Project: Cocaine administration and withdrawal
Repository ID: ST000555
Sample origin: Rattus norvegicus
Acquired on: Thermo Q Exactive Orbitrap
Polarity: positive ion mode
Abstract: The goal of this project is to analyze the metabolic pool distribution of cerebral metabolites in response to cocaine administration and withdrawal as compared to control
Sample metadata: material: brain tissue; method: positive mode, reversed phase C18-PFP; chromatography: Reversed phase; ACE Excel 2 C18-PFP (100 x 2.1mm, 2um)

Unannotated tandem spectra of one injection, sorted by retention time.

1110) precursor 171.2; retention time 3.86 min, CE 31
mass/charge,Int.
72.1,13.3
89.1,100.0
125.1,3.9
135.0,2.0
152.2,8.9
153.1,8.5

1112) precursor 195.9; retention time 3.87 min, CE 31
mass/charge,Int.
133.1,2.4
134.2,2.3
135.1,2.8
150.1,4.8
151.0,3.2
153.2,2.0
163.3,18.1
164.0,100.0
167.1,3.1
177.1,10.7
178.1,8.8
179.0,3.9
181.8,2.2

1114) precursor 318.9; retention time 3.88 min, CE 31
mass/charge,Int.
134.1,4.6
135.1,3.2
141.2,3.5
150.0,5.8
151.2,3.7
167.2,13.3
168.2,5.1
188.2,6.7
228.4,4.8
246.2,4.6
258.8,3.9
263.2,4.4
272.1,84.2
273.1,13.1
274.2,5.1
275.2,5.5
276.3,4.1
277.2,12.5
278.1,4.6
286.1,21.3
287.2,3.7
288.2,4.7
290.2,11.0
295.7,4.2
299.1,6.3
300.1,100.0
301.1,28.1
303.0,5.1

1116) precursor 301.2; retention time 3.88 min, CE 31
mass/charge,Int.
133.1,37.6
134.2,100.0
271.2,8.0

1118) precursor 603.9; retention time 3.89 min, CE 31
mass/charge,Int.
272.2,5.9
273.3,2.2
300.1,2.7
301.2,47.5
302.1,100.0
303.1,57.4
304.0,4.5
434.3,2.6
490.3,2.0

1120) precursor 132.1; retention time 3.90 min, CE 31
mass/charge,Int.
86.1,100.0

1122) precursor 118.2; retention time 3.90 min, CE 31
mass/charge,Int.
72.1,100.0

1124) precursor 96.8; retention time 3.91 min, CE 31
mass/charge,Int.
55.2,59.1
57.2,2.7
67.2,2.7
69.1,83.3
79.0,100.0
90.0,5.3

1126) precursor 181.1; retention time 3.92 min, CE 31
mass/charge,Int.
132.3,5.1
133.2,63.9
134.1,100.0
135.1,20.4
149.0,21.7
161.0,2.8
162.1,4.6
163.1,6.6

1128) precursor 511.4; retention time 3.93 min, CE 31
mass/charge,Int.
177.1,4.0
199.1,2.7
207.5,3.1
221.1,9.6
229.6,12.6
243.1,5.5
251.5,14.5
265.1,4.5
273.5,14.3
295.5,10.2
309.0,3.4
317.5,7.8
339.6,3.5
353.0,2.7
361.6,2.6
450.0,4.7
458.8,10.9
472.1,2.5
480.8,11.9
494.2,100.0
502.6,7.5

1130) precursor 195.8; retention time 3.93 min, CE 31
mass/charge,Int.
134.1,2.7
135.1,3.2
149.3,10.7
150.1,62.9
151.1,3.5
154.2,2.7
163.2,51.8
164.0,100.0
167.2,3.4
177.1,11.8
178.1,8.9
179.0,2.8

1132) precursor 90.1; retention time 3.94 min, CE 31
mass/charge,Int.
57.1,3.1
60.3,5.8
61.0,12.4
62.0,72.8
72.1,100.0
73.1,3.2
90.2,2.1
